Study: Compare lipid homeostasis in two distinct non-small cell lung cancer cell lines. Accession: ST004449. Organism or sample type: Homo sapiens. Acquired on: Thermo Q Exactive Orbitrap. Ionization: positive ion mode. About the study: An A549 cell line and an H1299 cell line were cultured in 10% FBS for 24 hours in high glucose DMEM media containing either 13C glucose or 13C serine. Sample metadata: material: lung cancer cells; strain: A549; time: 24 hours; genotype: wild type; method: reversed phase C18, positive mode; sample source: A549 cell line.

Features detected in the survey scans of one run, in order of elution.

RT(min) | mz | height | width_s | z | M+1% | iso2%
13.77 | 829.7451 | 1.2e6 | 10 | - | - | -
13.77 | 715.6218 | 5.1e5 | 22 | - | - | -
13.77 | 886.7913 | 3.9e5 | 34 | - | - | -
13.77 | 846.5966 | 3.7e5 | 6 | - | - | -
13.77 | 806.6033 | 3.6e5 | 7 | - | - | -
13.77 | 807.6029 | 3.3e5 | 6 | - | - | -
13.79 | 824.6149 | 1.2e6 | 7 | 1 | 61 | -
13.80 | 866.6513 | 7.1e5 | 11 | 1 | 84 | -
13.80 | 872.6677 | 3.6e5 | 6 | 1 | 51 | 67
13.80 | 654.6490 | 3.4e5 | 6 | - | - | -
13.80 | 838.7753 | 3.1e5 | 8 | 1 | 62 | -
13.80 | 620.5982 | 2.5e5 | 3 | - | - | -
13.81 | 648.6284 | 3.2e6 | 6 | 1 | 48 | -
13.81 | 868.7337 | 2.3e6 | 7 | 1 | 49 | 78
13.81 | 822.7196 | 2.2e6 | 8 | 1 | 84 | 94
13.81 | 849.6847 | 1.9e6 | 12 | - | - | -
13.81 | 826.7343 | 1.9e6 | 8 | - | - | -
13.81 | 828.7417 | 1.7e6 | 8 | - | - | -
13.81 | 838.7253 | 1.4e6 | 7 | 1 | 58 | 71
13.81 | 830.7484 | 1.4e6 | 6 | 1 | 52 | 70
13.81 | 872.7470 | 1.3e6 | 6 | 1 | 56 | 61
13.81 | 855.6860 | 1.1e6 | 12 | - | - | -
13.81 | 846.7516 | 9.6e5 | 7 | 1 | 62 | 81
13.81 | 842.7366 | 9.2e5 | 6 | - | - | -
13.81 | 844.7436 | 8.5e5 | 7 | 1 | 66 | -
13.81 | 666.6365 | 7.1e5 | 6 | 1 | 39 | 25
13.81 | 652.6420 | 5.2e5 | 7 | 1 | 48 | -
13.81 | 834.7602 | 5.0e5 | 7 | 1 | 50 | -
13.81 | 914.6546 | 3.1e5 | 9 | - | - | -
13.81 | 660.6680 | 3.0e5 | 5 | - | - | -
13.81 | 344.9842 | 3.0e5 | 281 | - | - | -
13.81 | 658.6615 | 3.0e5 | 5 | - | - | -
13.81 | 880.7766 | 2.8e5 | 4 | - | - | -
13.81 | 852.7674 | 2.7e5 | 6 | - | - | -
13.81 | 662.6749 | 2.5e5 | 4 | - | - | -
13.83 | 864.7203 | 2.3e6 | 7 | 1 | 58 | 96
13.83 | 565.5187 | 5.2e5 | 9 | 1 | 48 | -
13.83 | 908.6363 | 4.8e5 | 7 | 1 | 65 | 43
13.83 | 876.7606 | 4.7e5 | 6 | 1 | 68 | 83
13.83 | 919.8803 | 4.6e5 | 8 | 1 | 67 | 32
13.83 | 764.6756 | 3.7e5 | 14 | 1 | 66 | -
13.83 | 605.5118 | 3.4e5 | 18 | 1 | 61 | -
13.83 | 794.6058 | 3.1e5 | 7 | - | - | -
13.83 | 656.6558 | 2.8e5 | 5 | - | - | -
13.83 | 879.6949 | 2.8e5 | 11 | 1 | 67 | 54
13.84 | 646.5371 | 1.8e6 | 7 | 1 | 34 | 28
13.84 | 641.5808 | 1.5e6 | 7 | 1 | 35 | 44
13.84 | 638.5716 | 1.1e6 | 8 | 1 | 44 | 18
13.84 | 1575.4096 | 7.1e5 | 9 | 1 | 121 | 98
13.84 | 1574.4087 | 4.5e5 | 10 | - | - | -
13.84 | 535.3661 | 2.5e5 | 249 | - | - | -
13.86 | 939.8489 | 1.9e6 | 6 | 1 | 61 | 27
13.86 | 606.5445 | 6.5e5 | 9 | 1 | 43 | -
13.86 | 663.3949 | 4.0e5 | 9 | - | - | -
13.86 | 961.8295 | 3.8e5 | 6 | 1 | 70 | -
13.89 | 643.5272 | 1.5e6 | 9 | 1 | 42 | -
13.89 | 773.4247 | 1.2e6 | 8 | 1 | 64 | 29
13.89 | 851.6350 | 3.9e5 | 6 | 1 | 81 | -
13.89 | 876.6879 | 3.4e5 | 11 | 1 | 71 | -
13.89 | 789.3985 | 2.4e5 | 7 | - | - | -
13.90 | 661.3923 | 1.9e6 | 9 | 1 | 61 | -
13.90 | 768.4690 | 1.1e6 | 9 | 1 | 68 | 30
13.90 | 603.5346 | 9.5e5 | 9 | 1 | 45 | 17
13.90 | 869.6824 | 3.4e5 | 16 | - | - | -
13.90 | 882.7089 | 2.8e5 | 10 | - | - | -
13.92 | 821.7452 | 6.8e5 | 13 | 1 | 42 | -
13.92 | 667.5276 | 6.5e5 | 6 | 1 | 52 | 28
13.92 | 662.5717 | 5.4e5 | 6 | 1 | 47 | -
13.92 | 670.5378 | 4.3e5 | 6 | 1 | 47 | -
13.92 | 875.7036 | 4.3e5 | 17 | - | - | -
13.92 | 899.7065 | 4.1e5 | 31 | 1 | 67 | -
13.93 | 892.6785 | 3.7e5 | 11 | - | - | -
13.96 | 895.6873 | 4.5e5 | 11 | 1 | 81 | 88
13.96 | 894.6828 | 3.0e5 | 16 | - | - | -
13.98 | 768.4255 | 3.5e5 | 5 | 1 | 43 | -
13.98 | 789.6138 | 2.8e5 | 26 | - | - | -
13.99 | 763.4696 | 9.4e5 | 7 | 1 | 40 | -
13.99 | 641.4785 | 6.7e5 | 64 | - | - | -
13.99 | 761.6179 | 4.3e5 | 10 | 1 | 49 | -
13.99 | 763.6263 | 3.1e5 | 11 | 1 | 57 | -
14.00 | 758.6064 | 2.2e6 | 9 | 1 | 56 | 20
14.00 | 780.5888 | 6.9e5 | 9 | 1 | 53 | -
14.00 | 868.6793 | 5.9e5 | 17 | - | - | -
14.00 | 646.6146 | 2.7e5 | 13 | - | - | -
14.02 | 871.6887 | 5.2e5 | 18 | 1 | 83 | 102
14.02 | 802.5702 | 3.0e5 | 7 | - | - | -
14.02 | 877.7106 | 2.6e5 | 8 | - | - | -
14.02 | 876.7079 | 2.5e5 | 11 | - | - | -
14.03 | 739.4128 | 1.2e6 | 6 | 1 | 38 | -
14.03 | 744.3683 | 4.7e5 | 6 | - | - | -
14.05 | 615.5799 | 2.0e6 | 6 | 1 | 41 | 12
14.05 | 692.6550 | 5.4e5 | 7 | 1 | 58 | -
14.05 | 732.6480 | 4.3e5 | 8 | 1 | 54 | -
14.06 | 601.4858 | 1.1e6 | 121 | - | - | -
14.06 | 776.6518 | 4.2e5 | 10 | 1 | 46 | -
14.06 | 965.8644 | 4.2e5 | 8 | 1 | 68 | -
14.06 | 652.6490 | 3.5e5 | 8 | 1 | 49 | -
14.06 | 642.4809 | 3.1e5 | 65 | - | - | -
14.08 | 834.6794 | 2.9e6 | 6 | 1 | 58 | 22
14.08 | 854.7419 | 1.9e6 | 12 | - | - | -
14.08 | 800.7076 | 1.6e6 | 7 | 1 | 49 | 75
14.08 | 1888.5153 | 1.5e6 | 11 | 1 | 105 | 99
14.08 | 812.6982 | 1.4e6 | 6 | - | - | -
14.08 | 856.7482 | 1.3e6 | 12 | - | - | -
14.08 | 794.6870 | 1.1e6 | 6 | 1 | 61 | 20
14.08 | 804.7206 | 9.4e5 | 4 | 1 | 60 | 95
14.08 | 858.7548 | 8.8e5 | 12 | - | - | -
14.08 | 810.7419 | 7.4e5 | 7 | 1 | 59 | 95
14.08 | 1886.5153 | 6.8e5 | 10 | - | - | -
14.08 | 809.7430 | 5.7e5 | 72 | - | - | -
14.08 | 1443.4032 | 5.0e5 | 5 | 1 | 119 | 99
14.08 | 1442.4037 | 3.2e5 | 5 | - | - | -
14.08 | 864.7793 | 2.7e5 | 5 | - | - | -
14.08 | 925.7196 | 2.5e5 | 9 | - | - | -
14.09 | 955.2739 | 1.7e6 | 12 | - | - | -
14.09 | 800.6526 | 7.7e5 | 9 | - | - | -
14.09 | 814.7545 | 6.2e5 | 6 | 1 | 55 | 72
14.09 | 632.6335 | 6.0e5 | 6 | 1 | 44 | 46
14.09 | 956.7552 | 3.9e5 | 5 | 2 | 67 | -
14.09 | 650.6453 | 2.7e5 | 5 | 1 | 60 | -
14.09 | 866.7814 | 2.5e5 | 11 | - | - | -
14.09 | 636.6470 | 2.4e5 | 5 | - | - | -
14.11 | 445.1197 | 3.1e5 | 12 | - | - | -
14.12 | 803.7001 | 1.4e6 | 7 | 1 | 51 | 27
14.12 | 955.7740 | 9.1e5 | 12 | 2 | 63 | -
14.12 | 371.1007 | 4.3e5 | 13 | - | - | -
14.14 | 952.2742 | 1.7e6 | 12 | 2 | 158 | -
14.14 | 1887.5157 | 1.1e6 | 10 | - | - | -
14.14 | 355.0694 | 4.4e5 | 12 | 1 | 28 | -
14.14 | 801.6544 | 3.6e5 | 9 | - | - | -
14.15 | 784.6215 | 5.5e5 | 10 | 1 | 47 | -
14.15 | 860.6940 | 3.1e5 | 10 | - | - | -
14.15 | 738.5884 | 2.8e5 | 45 | - | - | -
14.17 | 772.2726 | 6.4e5 | 7 | - | - | -
14.17 | 773.2738 | 6.0e5 | 5 | 1 | 75 | -
14.17 | 338.3413 | 4.2e5 | 300 | - | - | -
14.17 | 927.7132 | 3.0e5 | 6 | - | - | -
14.18 | 844.7076 | 3.4e6 | 12 | - | - | -
14.18 | 919.6842 | 3.0e6 | 8 | 1 | 58 | 34
14.18 | 839.7766 | 2.6e6 | 7 | 1 | 53 | 71
14.18 | 855.7402 | 2.3e6 | 7 | - | - | -
14.18 | 853.6541 | 1.7e6 | 6 | 1 | 55 | 33
14.18 | 857.7478 | 1.5e6 | 7 | - | - | -
14.18 | 898.6439 | 1.3e6 | 7 | - | - | -
14.18 | 843.7898 | 1.2e6 | 7 | 1 | 45 | 53
14.18 | 905.6704 | 8.0e5 | 8 | 1 | 46 | 73
14.18 | 863.7664 | 7.6e5 | 6 | 1 | 31 | 60
14.18 | 427.3263 | 5.3e5 | 8 | 2 | 44 | -
14.18 | 909.6855 | 5.0e5 | 9 | 1 | 43 | 79
14.18 | 923.7014 | 4.8e5 | 8 | 1 | 66 | 71
14.18 | 874.7442 | 4.2e5 | 4 | - | - | -
14.18 | 894.6945 | 3.9e5 | 8 | - | - | -
14.18 | 928.6760 | 3.2e5 | 6 | - | - | -
14.18 | 929.7197 | 3.1e5 | 8 | - | - | -
14.18 | 1011.5577 | 3.1e5 | 10 | 1 | 59 | -
14.18 | 847.8052 | 3.0e5 | 6 | - | - | -
14.18 | 360.3620 | 3.0e5 | 270 | - | - | -
14.18 | 931.7257 | 2.8e5 | 6 | - | - | -
14.18 | 896.1418 | 2.7e5 | 6 | - | - | -
14.18 | 933.7311 | 2.6e5 | 5 | - | - | -
14.18 | 423.2952 | 2.4e5 | 237 | - | - | -
14.19 | 947.9112 | 2.0e6 | 6 | 1 | 68 | 25
14.19 | 922.6578 | 1.6e6 | 9 | 1 | 57 | 31
14.19 | 899.6494 | 1.3e6 | 7 | 1 | 53 | 56
14.19 | 859.7538 | 1.1e6 | 8 | 1 | 56 | 92
14.19 | 838.1823 | 8.3e5 | 4 | - | - | -
14.19 | 903.6661 | 6.5e5 | 7 | 1 | 66 | -
14.19 | 684.6482 | 5.2e5 | 6 | - | - | -
14.19 | 1001.6886 | 4.6e5 | 7 | 1 | 66 | 61
14.19 | 857.6673 | 4.1e5 | 7 | 1 | 54 | 103
14.19 | 262.9812 | 3.7e5 | 283 | - | - | -
14.19 | 980.6160 | 3.1e5 | 10 | - | - | -
14.19 | 706.6316 | 3.0e5 | 6 | - | - | -
14.19 | 840.1889 | 2.8e5 | 5 | 1 | 76 | -
14.19 | 959.6147 | 2.5e5 | 5 | - | - | -
14.19 | 654.6366 | 2.4e5 | 4 | - | - | -
14.21 | 802.6674 | 1.9e6 | 10 | 1 | 48 | 17
14.21 | 707.6059 | 6.6e5 | 178 | - | - | -
14.21 | 953.5980 | 5.8e5 | 10 | 1 | 79 | 92
14.21 | 824.6513 | 5.8e5 | 10 | - | - | -
14.21 | 852.6859 | 4.2e5 | 12 | 1 | 52 | -
14.21 | 926.6691 | 3.3e5 | 8 | - | - | -
14.21 | 1179.7978 | 3.3e5 | 7 | 1 | 75 | -
14.21 | 867.7828 | 2.8e5 | 10 | - | - | -
14.21 | 935.6495 | 2.6e5 | 6 | - | - | -
14.21 | 662.6439 | 2.4e5 | 7 | - | - | -
14.22 | 989.8616 | 2.6e6 | 6 | 1 | 70 | 23
14.22 | 1026.9292 | 1.2e6 | 6 | 1 | 63 | -
14.22 | 1040.9697 | 9.6e5 | 7 | 1 | 85 | 34
14.22 | 1013.5571 | 3.1e5 | 10 | - | - | -
14.22 | 717.6126 | 2.6e5 | 21 | - | - | -
14.24 | 634.6117 | 3.8e5 | 5 | - | - | -
14.24 | 830.6030 | 3.7e5 | 7 | - | - | -
14.24 | 977.6420 | 2.5e5 | 9 | - | - | -
14.25 | 867.7090 | 5.5e5 | 10 | 1 | 60 | 62
14.25 | 870.7144 | 5.1e5 | 7 | 1 | 78 | 83
14.25 | 874.7308 | 3.0e5 | 4 | 1 | 70 | -
14.27 | 825.6932 | 8.7e5 | 37 | 1 | 48 | -
14.27 | 808.6219 | 8.3e5 | 7 | 1 | 67 | -
14.27 | 920.7692 | 4.9e5 | 50 | 1 | 69 | -
